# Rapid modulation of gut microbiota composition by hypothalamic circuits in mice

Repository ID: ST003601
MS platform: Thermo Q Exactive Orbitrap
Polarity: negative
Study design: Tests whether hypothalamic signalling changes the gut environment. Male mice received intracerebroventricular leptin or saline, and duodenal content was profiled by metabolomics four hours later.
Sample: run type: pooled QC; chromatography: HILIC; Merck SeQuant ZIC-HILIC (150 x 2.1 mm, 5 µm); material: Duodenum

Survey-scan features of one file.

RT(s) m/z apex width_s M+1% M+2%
736 316.9481 6.5e4 19 - -
736 140.9817 6.0e4 42 - -
736 539.1370 5.9e4 16 - -
736 140.0365 5.5e4 45 - -
736 126.0210 4.9e4 87 - -
736 187.0089 3.4e4 22 - -
736 166.0156 3.0e4 45 - -
736 145.0154 2.3e4 13 - -
739 202.0841 7.1e5 10 - -
739 161.0466 3.6e5 58 6 -
739 101.0255 1.9e5 55 - -
739 172.9588 1.8e5 32 - -
739 418.1944 1.0e5 22 - -
739 379.1294 8.4e4 13 - -
739 197.0230 3.9e4 26 - -
742 317.1467 7.5e5 13 - -
742 247.0936 5.3e5 13 - -
742 68.9958 4.7e5 13 - -
742 86.0001 3.3e5 68 - -
742 435.1193 3.1e5 13 15 -
742 242.0521 1.7e5 13 - -
742 347.0398 1.4e5 13 - -
742 215.0334 1.2e5 16 - -
742 229.0036 9.6e4 151 - -
742 126.9063 6.0e4 38 - -
742 168.9822 5.4e4 67 - -
742 405.2508 5.2e4 13 - -
742 91.9909 5.0e4 35 - -
742 475.1621 4.4e4 16 - -
742 218.1038 3.4e4 29 - -
742 165.0204 2.4e4 38 - -
746 146.9671 7.6e5 29 - -
746 140.9873 5.9e5 87 - -
746 207.0516 5.5e5 55 - -
746 128.9609 3.5e5 54 - -
746 230.0342 3.2e5 13 - -
746 203.0681 2.8e5 29 - -
746 188.9825 2.6e5 19 - -
746 218.9646 2.5e5 54 - -
746 235.9539 2.1e5 26 - -
